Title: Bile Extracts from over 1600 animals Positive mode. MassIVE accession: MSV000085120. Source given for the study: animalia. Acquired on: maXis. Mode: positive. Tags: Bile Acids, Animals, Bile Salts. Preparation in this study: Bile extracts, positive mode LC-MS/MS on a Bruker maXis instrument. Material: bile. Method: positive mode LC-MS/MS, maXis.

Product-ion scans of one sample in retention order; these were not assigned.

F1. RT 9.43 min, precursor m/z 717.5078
107.9658 (2), 111.0777 (2), 135.0033 (2), 158.9628 (4), 174.9574 (3), 200.9517 (2), 211.0637 (3), 216.9048 (2), 226.9556 (6), 236.1483 (2), 309.1298 (2), 310.9340 (4), 312.9882 (3), 335.1110 (3), 335.1821 (60), 336.1887 (9), 349.1823 (2), 373.2388 (2), 405.3170 (2), 647.5276 (2), 714.4935 (2), 715.5165 (6), 715.6107 (3), 717.5096 (100)

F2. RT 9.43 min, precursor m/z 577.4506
109.1048 (3), 147.1165 (4), 168.0681 (8), 175.0819 (4), 177.0138 (5), 209.0743 (4), 211.0577 (100), 212.0680 (6), 319.2067 (5), 333.2326 (7), 347.2458 (3), 537.4078 (3), 575.4184 (11), 575.4749 (9), 577.4490 (13)

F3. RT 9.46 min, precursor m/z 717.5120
135.1072 (3), 158.9600 (5), 174.9553 (8), 200.9492 (15), 216.9280 (6), 226.9458 (14), 242.9414 (3), 243.9445 (4), 244.9503 (4), 310.9012 (3), 310.9275 (7), 317.1769 (3), 320.8652 (6), 329.2546 (3), 331.2564 (3), 335.1341 (9), 335.1847 (59), 336.1871 (4), 337.1786 (3), 349.2006 (7), 350.2106 (3), 378.8292 (4), 378.8918 (3), 378.9152 (4), 647.4592 (3), 651.4680 (4), 715.5579 (5), 717.5089 (100)

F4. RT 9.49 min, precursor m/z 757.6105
158.9658 (12), 184.0598 (8), 185.0460 (5), 200.9470 (13), 216.9203 (36), 226.9533 (38), 228.9548 (7), 311.2051 (5), 335.1471 (10), 335.1814 (11), 336.1927 (9), 336.9037 (5), 352.8918 (11), 371.2483 (7), 378.9187 (7), 383.3337 (6), 389.2628 (100), 390.2098 (6), 390.2636 (25), 391.2653 (10), 420.8727 (6), 463.3103 (5), 504.2065 (5), 719.5362 (10), 755.4245 (8), 755.4866 (5), 755.5359 (10), 757.6107 (62)

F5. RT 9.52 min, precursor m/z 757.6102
158.9645 (6), 175.0292 (4), 184.0735 (15), 200.9519 (10), 216.9216 (21), 226.9484 (23), 294.9388 (8), 319.2152 (5), 335.1785 (6), 336.9309 (4), 352.8986 (6), 362.9052 (5), 362.9329 (5), 371.2514 (4), 379.2166 (4), 389.1651 (4), 389.2642 (100), 390.2644 (28), 391.2564 (5), 420.8961 (7), 436.8667 (4), 482.9244 (4), 621.4353 (6), 691.5498 (4), 719.5160 (13), 755.4832 (5), 755.5329 (8), 757.6072 (61)

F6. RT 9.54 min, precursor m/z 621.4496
158.9667 (24), 200.9475 (13), 216.9226 (70), 226.9532 (56), 239.1335 (16), 253.1007 (26), 255.0755 (12), 289.9496 (13), 290.9315 (18), 291.9358 (11), 311.2928 (14), 331.9591 (14), 340.3598 (11), 363.2490 (17), 393.9772 (37), 413.9670 (19), 415.9529 (11), 455.9457 (17), 475.9957 (14), 477.9805 (43), 479.0052 (14), 540.0048 (100), 541.0257 (14), 558.0269 (17), 573.3736 (13), 619.4345 (20), 619.4985 (69), 621.4512 (70)

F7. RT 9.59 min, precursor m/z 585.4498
135.0033 (11), 175.0355 (7), 194.1215 (5), 200.9645 (5), 216.0916 (6), 216.9230 (11), 226.9516 (13), 227.9715 (5), 244.9771 (7), 293.1963 (8), 326.9074 (5), 331.2117 (8), 333.2484 (6), 511.3631 (5), 529.3907 (17), 530.3707 (5), 585.4457 (100)

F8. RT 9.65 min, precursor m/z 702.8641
158.9629 (21), 162.0445 (4), 200.9445 (5), 226.9502 (100), 227.9572 (10), 294.8992 (3), 294.9369 (9), 298.0268 (3), 319.8588 (3), 321.1745 (3), 362.9180 (14), 363.9185 (3), 421.2918 (3), 430.9052 (4), 700.5059 (4)

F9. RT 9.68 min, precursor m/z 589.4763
135.0023 (3), 184.8795 (4), 216.9216 (5), 226.9490 (9), 248.8775 (5), 252.8831 (4), 331.2264 (5), 333.2373 (92), 334.2382 (27), 335.1398 (3), 335.2514 (9), 336.2498 (3), 587.4476 (4), 587.4879 (6), 587.5586 (4), 589.4731 (100)

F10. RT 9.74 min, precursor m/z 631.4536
158.9637 (31), 190.9272 (4), 216.9174 (7), 226.9102 (5), 226.9508 (100), 253.1356 (7), 268.2964 (5), 284.9496 (4), 337.2383 (13), 349.2494 (6), 362.8755 (5), 377.2729 (4), 563.3235 (7), 563.4091 (18), 563.4628 (71), 564.4752 (20), 565.4022 (4), 565.4815 (7), 598.4610 (4)

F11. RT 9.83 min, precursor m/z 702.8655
158.9625 (22), 226.8874 (3), 226.9150 (16), 226.9510 (100), 227.9528 (5), 294.9306 (5), 362.9225 (4), 563.4654 (6), 564.4681 (7), 565.4691 (5), 635.4515 (4)

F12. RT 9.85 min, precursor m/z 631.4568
158.9212 (7), 158.9622 (61), 195.0600 (5), 200.9581 (7), 216.9100 (6), 226.9532 (100), 294.9400 (10), 362.9242 (11), 377.2733 (6), 417.1604 (5), 425.2064 (5), 430.9234 (7), 563.3733 (5), 563.4620 (47), 564.3903 (7), 564.4243 (11), 564.4725 (20)

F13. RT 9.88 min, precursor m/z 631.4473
158.9637 (57), 200.9490 (7), 226.8990 (5), 226.9496 (100), 288.1525 (4), 294.9333 (5), 362.9221 (6), 519.3080 (4), 563.3279 (5), 563.4612 (18), 564.4307 (5), 564.4774 (12), 615.6143 (5)

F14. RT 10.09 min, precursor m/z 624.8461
106.0899 (6), 158.9627 (22), 200.9505 (14), 216.9211 (22), 218.9171 (6), 222.9874 (6), 226.9519 (46), 229.9266 (5), 284.9055 (4), 285.9456 (5), 287.9291 (5), 289.9393 (6), 296.9102 (4), 311.2946 (5), 336.9260 (7), 356.3533 (4), 413.9799 (10), 415.9594 (9), 455.9832 (4), 477.9877 (11), 478.9358 (4), 540.0071 (11), 541.0054 (7), 557.9290 (4), 558.0125 (6), 621.8885 (5), 622.0268 (100), 623.0308 (22)

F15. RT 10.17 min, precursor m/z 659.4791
158.9627 (16), 200.9478 (10), 226.9535 (22), 252.8685 (12), 293.1331 (13), 316.9840 (6), 591.4941 (100), 592.3987 (9), 592.4952 (31), 656.5192 (6), 657.4736 (6), 657.5258 (11)

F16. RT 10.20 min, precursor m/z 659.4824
158.9667 (4), 216.9308 (4), 226.9422 (8), 293.1331 (6), 301.2006 (4), 302.2064 (3), 310.9765 (4), 329.2359 (4), 591.3537 (4), 591.3888 (4), 591.4937 (100), 592.3792 (4), 592.5035 (33), 593.5178 (12)

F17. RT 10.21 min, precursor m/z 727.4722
158.9642 (14), 200.9537 (4), 217.9305 (4), 218.9220 (5), 226.9512 (15), 362.8975 (4), 452.9207 (4), 457.3681 (4), 522.9695 (4), 563.5079 (4), 591.3529 (6), 591.4916 (100), 592.5007 (43), 592.9596 (6), 593.5025 (14), 685.4333 (46), 686.4306 (37), 687.4259 (6), 725.4984 (4)

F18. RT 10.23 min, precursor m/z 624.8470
158.9631 (9), 160.0379 (3), 161.1223 (3), 200.9511 (7), 216.9227 (17), 218.9197 (7), 226.9552 (19), 255.1221 (7), 311.9514 (3), 312.2944 (4), 338.3389 (3), 415.9753 (4), 477.9898 (10), 540.0019 (9), 541.0206 (3), 557.9776 (4), 559.4871 (3), 621.8661 (3), 621.9022 (3), 621.9489 (13), 622.0304 (100), 622.9578 (5), 623.0284 (16)

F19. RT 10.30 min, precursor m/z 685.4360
107.9713 (4), 158.9204 (5), 172.9610 (5), 200.9516 (11), 226.9488 (10), 247.0880 (5), 296.1103 (5), 297.2695 (4), 335.1818 (5), 389.2389 (5), 617.5185 (11), 618.4911 (11), 683.5536 (4), 685.4373 (100)

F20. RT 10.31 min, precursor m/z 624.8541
107.9565 (5), 135.9989 (5), 158.9674 (24), 185.9464 (4), 200.9526 (13), 206.9608 (5), 216.9183 (18), 217.9387 (5), 218.9227 (13), 226.9504 (39), 230.0148 (5), 286.0486 (4), 311.3045 (6), 340.3592 (6), 352.8876 (5), 393.9808 (6), 395.9705 (6), 413.9503 (5), 475.9986 (9), 477.9940 (11), 539.9367 (5), 540.0143 (21), 540.9747 (8), 557.9763 (5), 558.0091 (10), 622.0324 (100), 622.9596 (5), 623.0460 (24)

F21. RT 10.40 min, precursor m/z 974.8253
158.9585 (14), 200.9576 (5), 226.9506 (100), 227.9545 (8), 243.9496 (5), 269.9883 (4), 283.1503 (5), 294.9368 (8), 312.0473 (5), 336.9213 (4), 362.9294 (31), 363.9283 (6), 396.8986 (4), 420.8852 (4), 430.8371 (5), 430.9178 (50), 431.9218 (7), 474.9457 (5), 498.8491 (6), 498.9001 (15), 501.9988 (4), 566.8637 (5), 634.8328 (4), 702.7950 (4), 703.5350 (5), 769.5759 (5), 909.7822 (6), 970.8445 (6)

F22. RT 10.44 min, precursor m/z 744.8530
129.9852 (5), 135.0006 (9), 148.9734 (5), 200.9061 (6), 200.9516 (100), 201.9556 (6), 226.9510 (31), 268.9480 (5), 270.9777 (19), 336.9254 (21), 378.1943 (5), 379.9094 (5), 404.9080 (13), 405.9207 (5), 447.9153 (6), 472.8661 (6), 605.4791 (5), 678.5922 (5)

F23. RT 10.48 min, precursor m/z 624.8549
158.9585 (21), 160.9855 (3), 200.9543 (9), 216.9207 (36), 218.9149 (5), 226.9464 (38), 286.9413 (4), 295.8797 (4), 311.2939 (4), 330.9859 (4), 340.3510 (8), 350.9559 (4), 371.9703 (6), 393.9569 (4), 416.9590 (4), 435.9782 (5), 455.9650 (10), 455.9972 (9), 475.9920 (6), 477.9854 (8), 538.0198 (4), 539.9576 (5), 540.0101 (7), 541.0198 (4), 558.0123 (5), 621.9041 (6), 622.0302 (100), 623.0280 (21)

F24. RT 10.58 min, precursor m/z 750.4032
134.9975 (6), 158.9633 (14), 164.1132 (4), 200.9487 (11), 218.9211 (5), 226.9523 (34), 270.9571 (8), 270.9761 (15), 334.2563 (5), 338.9345 (5), 365.2777 (5), 411.2200 (4), 472.0011 (4), 693.3177 (5), 693.3558 (5), 694.3793 (4), 709.1970 (7), 709.3770 (100), 710.3826 (38), 711.3838 (59), 712.3796 (15), 713.3323 (5), 733.4666 (4)

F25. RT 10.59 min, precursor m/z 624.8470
148.9317 (5), 158.9627 (22), 200.9387 (5), 216.9168 (40), 218.9136 (5), 226.9484 (51), 248.9183 (4), 255.1132 (4), 311.2891 (4), 341.3469 (5), 351.9564 (6), 352.9298 (4), 355.1075 (5), 362.9090 (6), 395.9579 (6), 415.9486 (7), 455.9642 (6), 475.9986 (7), 477.9763 (9), 540.0071 (19), 540.9479 (4), 557.9896 (5), 558.0230 (5), 559.0473 (4), 621.8945 (5), 622.0273 (100), 622.9122 (6), 623.0298 (21)

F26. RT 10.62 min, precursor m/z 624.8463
134.0189 (4), 158.9326 (5), 158.9615 (20), 175.1489 (4), 200.9453 (8), 208.9621 (5), 216.9223 (26), 218.9137 (9), 226.9081 (7), 226.9505 (40), 227.9441 (4), 270.9847 (4), 274.9442 (4), 331.9578 (5), 333.9565 (5), 350.1987 (4), 351.9569 (4), 352.9121 (5), 393.9749 (7), 416.9802 (4), 455.9832 (8), 475.9955 (8), 477.9684 (8), 540.0056 (24), 558.0161 (7), 621.9172 (12), 622.0302 (100), 623.0265 (24)

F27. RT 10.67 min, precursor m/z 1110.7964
158.9438 (8), 158.9604 (13), 226.9517 (100), 228.9554 (11), 294.9433 (8), 336.9281 (6), 343.2144 (7), 350.0120 (6), 352.8969 (7), 362.9279 (63), 406.9731 (6), 420.8863 (6), 430.9098 (49), 498.7962 (6), 498.9002 (40), 499.9107 (10), 558.8434 (6), 566.8932 (46), 567.8966 (11), 591.4968 (10), 634.8309 (12), 634.8965 (12), 702.8405 (7), 770.8497 (12)

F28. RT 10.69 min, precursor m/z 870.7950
158.9643 (18), 176.0652 (4), 200.9508 (9), 216.9163 (5), 226.9046 (6), 226.9508 (100), 227.9616 (6), 275.0910 (4), 294.9349 (6), 320.8618 (4), 321.2382 (4), 335.9899 (4), 336.9084 (5), 362.8567 (7), 362.9134 (15), 396.9260 (5), 404.8703 (4), 430.8977 (7), 625.7813 (5), 735.5569 (5), 764.5562 (4), 868.6932 (5)

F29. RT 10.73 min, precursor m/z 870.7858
158.9660 (18), 172.0370 (8), 226.9030 (6), 226.9527 (100), 256.9584 (6), 294.9387 (8), 320.2119 (5), 342.9005 (6), 362.9244 (47), 369.0561 (5), 396.8956 (6), 404.8997 (6), 420.8934 (10), 430.9155 (30), 472.8994 (5), 498.8943 (11), 530.8766 (7), 560.3410 (5), 566.8735 (5), 600.9460 (7), 608.8622 (5), 634.8698 (5), 702.8591 (7), 850.6872 (5), 867.7404 (5), 868.7203 (7)

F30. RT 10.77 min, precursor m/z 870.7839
158.9625 (15), 200.9565 (7), 226.9503 (100), 227.9394 (5), 227.9623 (6), 270.9779 (7), 294.9343 (7), 319.2094 (4), 325.0257 (4), 352.8997 (6), 362.8743 (5), 362.9272 (13), 397.0280 (4), 430.9070 (22), 498.9001 (5), 547.4760 (4), 641.5120 (5), 644.5023 (4), 866.6025 (4), 867.7128 (4), 868.6370 (5), 868.6837 (5)

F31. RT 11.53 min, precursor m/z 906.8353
158.9641 (15), 226.9508 (100), 227.9510 (5), 294.9029 (4), 294.9370 (19), 362.9233 (34), 430.9131 (22), 498.9018 (7), 566.8920 (5), 634.8763 (3)

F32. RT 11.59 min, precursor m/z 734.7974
158.9647 (41), 176.0370 (5), 184.0697 (13), 226.9488 (100), 243.9442 (6), 270.9239 (5), 324.8984 (5), 327.0351 (5), 362.9200 (8), 363.9294 (6), 364.9145 (6), 430.9203 (8), 441.3625 (5), 448.9459 (6), 732.6263 (5)

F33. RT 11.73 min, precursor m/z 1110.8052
158.9572 (22), 226.9511 (81), 280.9818 (6), 294.9393 (27), 295.9423 (7), 362.8289 (6), 362.8622 (7), 362.9204 (40), 406.9327 (5), 420.8907 (5), 430.8024 (6), 430.9148 (100), 431.9344 (6), 498.8994 (27), 566.8251 (7), 566.8937 (26), 634.8379 (12), 634.8799 (23), 702.8375 (8), 702.8776 (11), 770.8487 (20), 838.8501 (5)

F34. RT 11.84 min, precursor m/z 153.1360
96.0660 (6), 96.0812 (5), 111.0938 (5), 116.0552 (4), 125.1000 (11), 126.1086 (6), 153.1379 (100)

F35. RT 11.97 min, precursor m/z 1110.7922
135.0058 (5), 158.9613 (11), 221.0060 (6), 226.9100 (13), 226.9493 (100), 270.9711 (5), 294.9350 (21), 298.0280 (5), 311.0075 (6), 362.9268 (87), 363.9106 (6), 364.9360 (6), 430.7655 (10), 430.7987 (9), 430.9162 (99), 432.8914 (5), 472.8951 (5), 490.9268 (5), 498.9049 (34), 499.9039 (8), 540.8822 (6), 566.8428 (22), 566.8957 (47), 634.8610 (21), 702.8814 (18), 770.8561 (13), 773.8723 (5), 838.7877 (5)

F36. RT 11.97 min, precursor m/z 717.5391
107.9657 (3), 158.9610 (15), 172.0310 (4), 174.9398 (5), 175.9510 (4), 176.0685 (9), 176.9905 (4), 226.9483 (29), 243.9379 (13), 312.0394 (4), 349.1975 (100), 350.2021 (25), 447.8947 (4), 647.5604 (5), 717.5390 (37)

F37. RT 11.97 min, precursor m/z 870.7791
107.9442 (5), 109.0977 (4), 134.9994 (9), 158.9620 (29), 190.0470 (4), 191.0219 (6), 200.9456 (6), 226.9529 (100), 227.9481 (8), 243.9420 (8), 256.9569 (7), 294.9361 (8), 328.9053 (4), 336.9077 (5), 362.9155 (7), 406.9575 (5), 430.9109 (25), 452.3240 (4), 501.9887 (4)

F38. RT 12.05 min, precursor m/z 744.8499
134.9975 (7), 158.9241 (6), 158.9633 (15), 200.9512 (100), 226.9494 (46), 243.9375 (7), 243.9672 (6), 268.9661 (11), 270.9149 (7), 270.9437 (9), 270.9795 (50), 271.9729 (7), 294.9353 (6), 334.9633 (6), 336.9130 (33), 337.9158 (7), 362.9261 (12), 402.9475 (6), 404.8458 (8), 404.9172 (15), 406.9341 (8), 430.9040 (13), 455.9524 (6), 472.8773 (6), 474.9416 (21), 540.8457 (6), 632.9612 (6)

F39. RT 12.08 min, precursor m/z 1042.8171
158.9639 (15), 200.9513 (5), 216.9262 (4), 226.9527 (100), 227.9595 (4), 228.9564 (5), 256.9442 (4), 265.9513 (4), 294.9301 (12), 362.9259 (66), 363.9293 (4), 425.0993 (4), 430.8438 (8), 430.9072 (50), 431.9220 (7), 432.9203 (5), 434.8906 (3), 447.8995 (5), 479.8626 (5), 498.9021 (37), 499.9189 (6), 566.8398 (6), 566.8882 (18), 567.8856 (5), 568.8994 (5), 634.8767 (7), 838.8256 (4), 908.8011 (3)

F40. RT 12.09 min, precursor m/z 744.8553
134.9988 (6), 200.8972 (4), 200.9511 (100), 202.9952 (6), 226.9486 (46), 243.9494 (6), 268.9392 (6), 269.9798 (5), 269.9952 (7), 270.9467 (9), 270.9755 (23), 272.9711 (5), 294.9440 (5), 314.9912 (5), 326.9249 (4), 336.9267 (44), 337.9327 (7), 362.9297 (6), 404.9131 (11), 406.9249 (4), 430.9041 (5), 472.8822 (6), 472.9178 (11), 582.8359 (4), 742.5893 (4)

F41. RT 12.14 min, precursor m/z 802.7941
158.9431 (8), 158.9676 (12), 184.0517 (7), 184.0752 (14), 192.8995 (5), 200.9426 (18), 216.9442 (7), 226.9064 (5), 226.9502 (100), 242.1591 (5), 243.9336 (10), 260.9423 (5), 270.9844 (5), 294.9398 (18), 310.9277 (9), 336.9296 (7), 362.9304 (16), 378.9258 (7), 392.8794 (5), 430.9149 (7), 464.8741 (5), 533.0654 (5), 544.2720 (5), 622.5682 (5), 666.5485 (5), 679.5049 (6)

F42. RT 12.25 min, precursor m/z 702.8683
158.9638 (21), 226.9524 (100), 227.9528 (3), 294.9435 (5), 362.9272 (11), 430.9129 (4)

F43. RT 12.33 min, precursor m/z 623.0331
125.9887 (7), 158.9645 (9), 226.9512 (8), 269.9370 (9), 280.8869 (10), 289.9289 (12), 290.9330 (7), 291.9429 (8), 311.9441 (8), 329.9530 (8), 331.9542 (11), 333.9357 (10), 351.9604 (10), 352.9492 (8), 373.9668 (7), 391.9840 (8), 393.9622 (23), 395.9588 (9), 413.9744 (15), 415.9743 (14), 455.9849 (14), 456.9901 (8), 475.9916 (29), 477.9873 (47), 540.0060 (100), 540.9979 (9), 558.0120 (32), 623.0292 (59)

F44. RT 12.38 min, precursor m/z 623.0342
269.9382 (6), 287.9487 (7), 291.9402 (6), 310.9899 (4), 329.9604 (5), 331.9249 (6), 331.9520 (11), 333.9506 (7), 351.9597 (12), 352.9277 (8), 353.9462 (5), 354.9497 (5), 373.9681 (8), 393.9724 (23), 395.9620 (7), 413.9759 (17), 415.9788 (13), 416.9648 (5), 455.9875 (21), 457.9822 (6), 475.9918 (38), 477.9893 (40), 478.9966 (7), 494.0059 (5), 540.0042 (100), 540.9976 (14), 558.0145 (40), 623.0295 (86)

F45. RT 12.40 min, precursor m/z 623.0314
125.9882 (6), 204.9745 (5), 269.9333 (9), 287.9465 (10), 289.9436 (10), 311.9486 (5), 329.9625 (5), 331.9260 (7), 331.9574 (17), 333.9361 (5), 349.9612 (5), 351.9582 (12), 352.9549 (5), 373.9536 (6), 393.9689 (29), 413.9770 (17), 414.9605 (5), 415.9744 (16), 416.9701 (5), 455.9889 (23), 457.9797 (7), 475.9941 (24), 477.9872 (43), 478.9814 (10), 540.0060 (100), 541.0077 (13), 558.0173 (36), 623.0325 (99)

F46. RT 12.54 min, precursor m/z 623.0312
204.9730 (5), 269.9366 (5), 287.9431 (6), 289.9429 (9), 290.9241 (5), 292.9270 (4), 309.9512 (4), 329.9601 (7), 331.9532 (15), 351.9597 (11), 352.9425 (5), 353.9506 (5), 373.9628 (4), 391.9726 (5), 393.9714 (28), 395.9642 (4), 413.9748 (17), 415.9719 (16), 416.9607 (4), 455.9844 (22), 457.9875 (7), 475.9949 (22), 477.9893 (37), 540.0057 (98), 541.0104 (14), 558.0147 (35), 559.0139 (4), 623.0305 (100)

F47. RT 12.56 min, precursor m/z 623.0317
125.9888 (5), 204.9738 (5), 269.9355 (4), 287.9356 (4), 289.9451 (7), 291.9386 (4), 311.9377 (5), 329.9553 (5), 331.9541 (15), 333.9493 (5), 351.9598 (11), 353.9531 (5), 393.9703 (26), 394.9713 (4), 395.9654 (5), 413.9724 (14), 415.9738 (14), 416.9595 (4), 455.9903 (22), 457.9855 (9), 475.9923 (25), 476.9912 (5), 477.9902 (42), 478.9861 (6), 540.0053 (100), 541.0100 (13), 558.0156 (37), 623.0313 (100)

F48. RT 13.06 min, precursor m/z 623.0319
269.9362 (5), 287.9473 (5), 289.9428 (8), 290.9247 (5), 291.9364 (4), 311.9468 (5), 329.9618 (5), 331.9513 (16), 333.9496 (5), 351.9570 (11), 353.9529 (6), 373.9597 (6), 391.9715 (4), 393.9698 (24), 413.9763 (16), 415.9682 (12), 416.9627 (4), 455.9881 (19), 457.9812 (6), 475.9934 (23), 477.9895 (39), 478.9708 (5), 540.0047 (100), 541.0107 (11), 558.0178 (36), 559.0256 (4), 602.0206 (4), 623.0313 (98)

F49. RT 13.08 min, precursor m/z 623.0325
125.9933 (4), 247.9265 (4), 269.9377 (4), 287.9432 (6), 289.9435 (8), 291.9365 (4), 329.9589 (5), 331.9547 (15), 333.9472 (5), 351.9637 (9), 353.9579 (7), 373.9623 (5), 393.9706 (22), 395.9630 (6), 411.9857 (4), 413.9715 (16), 415.9713 (17), 416.9556 (4), 455.9882 (22), 457.9861 (7), 475.9901 (24), 477.9866 (37), 478.9835 (5), 540.0070 (100), 541.0047 (8), 558.0163 (34), 602.0239 (4), 623.0321 (84)

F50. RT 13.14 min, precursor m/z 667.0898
167.9367 (6), 225.0434 (5), 245.9203 (6), 290.9544 (6), 336.9233 (6), 455.9987 (7), 602.0159 (6), 621.9260 (11), 622.0336 (100), 623.0251 (17)

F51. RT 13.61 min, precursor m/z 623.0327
125.9903 (5), 269.9382 (5), 287.9455 (6), 289.9433 (9), 290.9290 (5), 291.9414 (4), 309.9506 (5), 329.9580 (5), 331.9538 (12), 333.9489 (4), 351.9576 (9), 353.9517 (5), 354.9433 (5), 373.9652 (4), 393.9688 (24), 395.9682 (5), 413.9761 (14), 415.9703 (15), 455.9885 (24), 457.9818 (7), 475.9944 (23), 477.9902 (37), 478.9854 (7), 540.0065 (100), 541.0027 (13), 558.0172 (36), 559.0229 (4), 623.0328 (88)
